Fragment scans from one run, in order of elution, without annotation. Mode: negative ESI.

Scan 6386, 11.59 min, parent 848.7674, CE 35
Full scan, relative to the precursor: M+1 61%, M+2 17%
157.1950 5
174.9548 7
252.7590 5
278.8641 5
281.2471 100
304.9121 8
519.5159 8
670.5710 10
717.4271 6
802.6679 13

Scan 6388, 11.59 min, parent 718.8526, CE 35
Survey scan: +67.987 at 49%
111.0230 20
135.1794 17
174.9564 100
176.8136 16
190.1477 20
242.9434 38
283.8167 17
346.6809 17
378.9182 42
446.9077 26

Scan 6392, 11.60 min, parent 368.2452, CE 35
78.8873 28
103.0091 27
107.9411 27
169.0872 32
199.0440 40
200.8358 27
224.0760 53
296.0971 55
308.0205 29
324.0926 100

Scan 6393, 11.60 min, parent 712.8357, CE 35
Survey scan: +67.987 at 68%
174.9565 51
283.0211 13
304.9149 100
372.9015 24
431.4483 14
440.8879 18
520.3384 13
529.3384 13
626.8473 17
645.5887 13

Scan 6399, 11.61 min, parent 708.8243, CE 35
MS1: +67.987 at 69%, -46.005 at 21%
88.9026 55
164.9273 100
174.9554 94
201.0724 55
222.7957 66
300.9032 86
368.8900 76
436.8894 60
442.9225 54
664.7941 55

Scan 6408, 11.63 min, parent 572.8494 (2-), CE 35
164.9263 32
173.4064 100
174.9550 38
232.9132 27
242.9421 27
300.9014 24
310.9294 10
368.8877 33
526.3380 9
884.9812 9

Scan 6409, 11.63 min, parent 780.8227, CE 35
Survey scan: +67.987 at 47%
128.8457 24
134.8909 27
158.8311 24
174.9548 68
205.9539 29
303.3147 28
304.9121 100
407.5005 35
422.8130 39
566.3494 32

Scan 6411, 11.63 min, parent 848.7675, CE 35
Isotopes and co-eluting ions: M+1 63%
179.0950 16
223.9104 15
281.2471 100
304.9124 20
332.4071 16
336.7718 17
452.7707 18
628.5208 26
670.5674 44
835.1195 22

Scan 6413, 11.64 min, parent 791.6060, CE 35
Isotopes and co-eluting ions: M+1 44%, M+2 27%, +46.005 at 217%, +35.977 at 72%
152.1888 11
278.3314 12
496.6922 13
597.9031 13
627.5200 32
632.2056 16
655.5493 100
729.7308 13
745.3964 18
745.6008 63

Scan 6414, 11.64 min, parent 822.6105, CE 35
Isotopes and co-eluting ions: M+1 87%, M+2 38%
126.0358 62
151.8675 83
164.9204 77
254.0780 100
284.1687 100
296.8786 96

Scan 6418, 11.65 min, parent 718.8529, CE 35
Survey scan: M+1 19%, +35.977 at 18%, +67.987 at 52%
174.9564 100
242.9440 51
310.9310 35
321.1545 18
374.0652 19
374.2696 17
376.9144 19
378.9186 33
446.9057 21
672.3650 25

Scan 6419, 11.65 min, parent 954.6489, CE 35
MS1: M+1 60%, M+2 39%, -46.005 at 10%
117.9098 5
176.1424 7
446.9743 8
447.3504 9
467.7804 10
486.2275 9
702.1091 10
778.5425 26
820.5825 13
910.6458 100

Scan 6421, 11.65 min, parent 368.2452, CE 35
85.0671 41
149.0112 40
205.8006 42
224.0765 63
296.0975 51
324.0912 100
346.3766 46

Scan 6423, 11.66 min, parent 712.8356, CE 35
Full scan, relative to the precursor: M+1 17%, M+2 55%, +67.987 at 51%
105.0895 13
174.9562 71
184.2159 13
304.9145 100
341.2570 15
380.9879 13
434.3066 13
440.8900 20
471.2744 13
524.9407 16

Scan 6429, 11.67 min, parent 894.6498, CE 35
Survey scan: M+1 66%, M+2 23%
162.1709 73
290.8106 77
355.6790 78
375.3221 74
415.1884 72
466.4893 82
494.9100 82
546.4092 83
693.3381 97
738.4016 100

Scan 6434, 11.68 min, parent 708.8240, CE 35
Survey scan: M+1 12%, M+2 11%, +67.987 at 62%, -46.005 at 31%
164.9272 89
174.9555 86
209.9767 51
242.9434 76
300.9029 100
368.8897 71
382.8994 47
452.9529 48
649.1719 53
670.5977 52

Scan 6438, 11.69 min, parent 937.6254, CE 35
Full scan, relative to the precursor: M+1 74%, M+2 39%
99.1349 7
105.1004 9
160.8459 12
185.2321 12
217.2518 14
358.2856 15
478.7228 15
622.4798 19
842.7876 16
893.6232 100

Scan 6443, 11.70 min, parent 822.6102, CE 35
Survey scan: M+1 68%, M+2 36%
97.0588 37
99.0156 41
162.0267 58
339.0867 72
365.6898 87
410.7514 90
449.0222 100

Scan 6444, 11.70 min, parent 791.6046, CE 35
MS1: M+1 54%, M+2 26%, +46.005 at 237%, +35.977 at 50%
337.8832 9
346.2234 9
355.0278 9
405.0994 10
616.0615 9
627.5195 25
633.7576 9
655.5493 100
699.5606 12
745.6005 55

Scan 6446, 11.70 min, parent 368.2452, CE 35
212.7883 34
216.8724 43
224.0760 86
268.0648 41
269.0103 36
296.0968 100
324.0914 94
337.1531 38
341.1505 35
353.8488 37

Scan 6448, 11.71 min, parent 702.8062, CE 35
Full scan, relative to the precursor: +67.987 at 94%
164.9272 100
241.7389 66
294.8852 91
304.9121 75
430.8604 90
448.2550 80
596.2628 83

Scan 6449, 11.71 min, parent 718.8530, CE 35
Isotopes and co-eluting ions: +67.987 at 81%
163.1062 21
174.9564 100
178.8515 21
241.7360 22
242.9432 45
310.9314 52
378.9175 35
472.4663 20
633.0475 20
672.3616 28

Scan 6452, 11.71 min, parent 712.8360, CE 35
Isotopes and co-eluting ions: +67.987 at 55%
83.1192 15
105.0688 15
134.9360 16
163.8854 14
174.9562 67
214.1622 18
278.6945 19
304.9148 100
372.9023 29

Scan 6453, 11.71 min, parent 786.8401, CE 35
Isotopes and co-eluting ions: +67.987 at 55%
174.9547 100
219.2547 45
242.9417 66
273.9888 43
378.9166 71
389.1827 43
486.8282 44
597.1599 46
633.8103 45
679.8999 45

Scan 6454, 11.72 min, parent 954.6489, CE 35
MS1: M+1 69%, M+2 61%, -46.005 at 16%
105.0288 6
161.9234 8
171.9426 9
232.9987 10
249.8083 9
265.7788 9
353.8150 10
778.5407 43
820.5869 20
910.6449 100

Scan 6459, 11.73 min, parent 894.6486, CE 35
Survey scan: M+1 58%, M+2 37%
105.0638 64
161.1507 71
186.0642 79
206.8856 73
223.7879 87
240.0508 84
422.8840 87
437.0213 90
729.5370 93
809.6388 100

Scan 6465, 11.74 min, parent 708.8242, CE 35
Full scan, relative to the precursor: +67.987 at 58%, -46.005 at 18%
164.9276 93
174.9563 100
232.9153 54
300.9019 30
368.8887 62
546.4984 33

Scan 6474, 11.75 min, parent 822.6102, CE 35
199.9032 80
303.2414 78
328.7799 100
356.9077 85
383.3863 82
385.1050 89
420.1688 87
501.3549 85
718.1738 82
737.5710 86

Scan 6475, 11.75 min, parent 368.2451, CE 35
77.9685 24
105.0322 31
123.1149 29
170.1345 24
183.0490 26
202.9033 28
224.0760 62
291.2477 23
296.0966 64
324.0911 100

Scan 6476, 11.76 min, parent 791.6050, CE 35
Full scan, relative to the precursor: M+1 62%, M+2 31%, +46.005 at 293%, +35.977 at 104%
87.0510 7
106.9216 10
208.0632 14
213.0770 13
238.1489 13
457.7740 15
627.5180 36
655.5499 91
675.9712 17
745.5997 100

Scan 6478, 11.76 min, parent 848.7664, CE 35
109.1041 18
124.9391 22
126.9825 22
209.8326 31
245.0707 29
304.9123 54
670.5683 100
747.6118 33
763.7953 36
802.6623 95

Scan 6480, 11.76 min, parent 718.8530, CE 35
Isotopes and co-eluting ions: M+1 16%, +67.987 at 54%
104.9348 19
136.0466 16
174.9562 100
242.9437 41
310.9317 27
378.9185 32
446.9064 19
672.3626 33
680.9094 17
706.2029 20

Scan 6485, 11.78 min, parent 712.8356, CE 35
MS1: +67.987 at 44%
174.9562 100
304.9143 92
401.9721 28
420.6599 26
440.8896 35
455.8725 25
475.3218 25
540.4242 26

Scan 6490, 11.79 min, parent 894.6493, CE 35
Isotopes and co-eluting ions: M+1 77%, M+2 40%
96.0138 46
97.9442 46
100.1027 65
139.8715 68
225.9039 87
228.9699 81
277.9955 89
347.2394 86
408.1692 92
460.5542 100

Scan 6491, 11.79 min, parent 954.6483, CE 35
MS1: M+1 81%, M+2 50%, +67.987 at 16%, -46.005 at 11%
230.1314 9
266.7405 10
327.7067 11
426.9198 12
463.0627 11
614.1132 12
778.5444 38
820.5850 26
876.9586 13
910.6458 100

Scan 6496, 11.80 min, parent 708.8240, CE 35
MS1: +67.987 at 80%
131.8551 34
164.9275 100
174.9560 82
207.7927 37
232.9144 41
269.2617 36
300.9020 46
300.9634 36
368.8892 58
680.0065 37

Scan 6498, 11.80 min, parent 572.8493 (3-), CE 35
164.9263 80
173.4027 100
173.4119 37
174.9551 59
232.9136 48
242.9420 39
300.9006 62
368.8875 74
643.6443 17
1488.4985 17

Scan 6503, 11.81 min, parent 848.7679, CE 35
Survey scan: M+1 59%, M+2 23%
104.9863 34
253.8940 47
281.2465 52
317.8176 44
320.3213 44
395.1617 46
433.7830 53
493.2828 49
670.5668 80
802.6643 100

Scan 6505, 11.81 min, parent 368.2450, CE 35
164.8630 28
224.0757 100
247.1903 33
296.0965 41
324.0920 78

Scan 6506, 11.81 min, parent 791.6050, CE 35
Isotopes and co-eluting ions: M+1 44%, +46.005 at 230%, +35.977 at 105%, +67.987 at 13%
117.8783 11
351.1314 14
502.2417 17
531.5546 16
627.5212 41
655.5501 100
675.1046 17
685.1285 20
699.5532 19
745.5989 73

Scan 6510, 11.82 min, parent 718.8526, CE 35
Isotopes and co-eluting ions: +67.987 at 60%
101.8812 18
174.9482 26
174.9564 100
203.0927 18
242.9435 35
310.9310 33
378.9188 37
380.9455 18
385.6671 18
401.3578 20

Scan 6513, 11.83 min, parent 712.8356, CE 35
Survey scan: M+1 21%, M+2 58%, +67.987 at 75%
83.0642 15
113.0266 13
174.9565 62
195.0023 19
304.9146 100
372.9001 25
440.8906 41

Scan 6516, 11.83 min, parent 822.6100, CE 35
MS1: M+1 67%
94.0263 45
193.8361 83
222.8085 95
242.0168 100
324.0945 94
700.7337 90

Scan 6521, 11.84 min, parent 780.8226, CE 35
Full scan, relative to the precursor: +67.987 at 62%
148.0596 40
174.9547 85
260.2647 43
304.0590 44
304.9116 100
348.2365 49
445.1686 43
549.3944 41
610.5169 41
623.9682 46

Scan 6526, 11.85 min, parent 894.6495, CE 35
140.1119 69
164.1411 80
179.8967 77
235.2784 90
297.2224 90
466.9005 89
564.8400 97
617.4011 94
655.9275 100
860.8155 97

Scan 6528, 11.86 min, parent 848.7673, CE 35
187.9268 29
228.7355 28
301.1139 30
320.8940 28
461.1856 28
616.7706 29
628.5193 33
670.5696 42
802.6618 100
810.3214 29

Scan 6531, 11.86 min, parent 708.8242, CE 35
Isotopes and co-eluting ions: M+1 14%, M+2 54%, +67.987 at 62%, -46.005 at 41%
164.9276 91
174.9560 83
300.9014 37
310.9312 34
368.8906 100
370.7219 34
388.6758 34
431.1786 36
449.7111 35
594.6107 33

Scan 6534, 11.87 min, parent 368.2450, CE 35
83.8660 32
120.0130 29
134.8758 33
135.1448 29
224.0759 55
296.0969 67
324.0913 100
341.7309 31

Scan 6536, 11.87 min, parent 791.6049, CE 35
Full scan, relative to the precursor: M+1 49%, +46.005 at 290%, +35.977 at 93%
101.9159 11
114.0660 13
494.5022 17
593.7988 19
641.7130 17
655.5499 100
699.5525 21
714.3354 21
745.5992 82

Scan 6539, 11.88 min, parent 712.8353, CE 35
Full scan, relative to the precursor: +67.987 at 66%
98.0807 13
99.0113 17
105.0477 14
174.9562 56
304.9144 100
310.7236 13
440.8892 31
521.1495 15
618.0627 15
687.0804 16

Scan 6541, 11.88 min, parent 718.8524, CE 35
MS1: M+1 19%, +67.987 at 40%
145.0740 19
154.0687 18
174.9563 100
186.0947 19
242.9440 53
310.9298 27
378.9183 27
385.7815 22
616.2179 18

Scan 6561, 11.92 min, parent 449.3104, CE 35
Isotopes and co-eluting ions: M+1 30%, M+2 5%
112.1289 89
150.8343 100
182.1727 83
261.0197 91
278.1909 100

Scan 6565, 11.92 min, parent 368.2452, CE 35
105.0134 38
149.9126 31
157.8546 31
224.0757 73
226.0197 39
296.0975 55
306.6846 32
324.0922 100
338.7550 31
357.0836 37

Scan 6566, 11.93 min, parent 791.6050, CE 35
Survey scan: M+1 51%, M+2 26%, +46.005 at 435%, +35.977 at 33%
139.0014 20
152.8773 24
154.8134 22
244.2805 34
403.7942 28
411.2981 33
413.8669 31
642.4325 33
655.5502 100
745.6000 83

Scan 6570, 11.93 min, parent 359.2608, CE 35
129.9929 20
154.8978 25
164.9265 37
171.1062 17
185.2283 18
331.2655 100
355.0435 18

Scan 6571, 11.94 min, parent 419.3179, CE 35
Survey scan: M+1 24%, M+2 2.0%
89.0238 54
219.0595 44
261.1196 52
282.2052 48
316.1091 48
357.2818 100

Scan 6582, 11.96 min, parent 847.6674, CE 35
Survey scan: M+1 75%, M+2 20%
160.1677 15
188.1950 20
209.8031 17
528.6845 20
536.6238 20
561.0970 21
627.5186 77
669.5643 100
801.6628 59
824.5541 22

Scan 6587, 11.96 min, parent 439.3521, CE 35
79.0258 62
99.9235 64
166.9235 100
180.8855 59
212.0620 61
351.4356 60
402.7002 58

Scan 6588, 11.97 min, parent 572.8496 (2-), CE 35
147.2955 23
147.3044 22
147.3132 63
147.3218 25
147.3308 18
164.9265 17
173.4049 100
174.9554 20
808.1318 17
1115.3029 19

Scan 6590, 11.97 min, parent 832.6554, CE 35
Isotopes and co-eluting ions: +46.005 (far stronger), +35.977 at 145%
105.8456 52
126.9602 86
183.7775 83
195.9200 93
197.1910 91
205.0781 95
253.2475 87
816.8560 100

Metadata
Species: Homo sapiens
Instrument: Obitrap ID-X Tribrid
Study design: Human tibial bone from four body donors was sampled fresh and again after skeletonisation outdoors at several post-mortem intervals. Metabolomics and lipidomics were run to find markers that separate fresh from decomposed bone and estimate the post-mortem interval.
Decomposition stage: Fresh
Method: HILIC, negative ESI, metabolomics
Time: 2-10 days (fresh, pre-placement)
Material: tibial bone
Clinical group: deceased body donor
Study: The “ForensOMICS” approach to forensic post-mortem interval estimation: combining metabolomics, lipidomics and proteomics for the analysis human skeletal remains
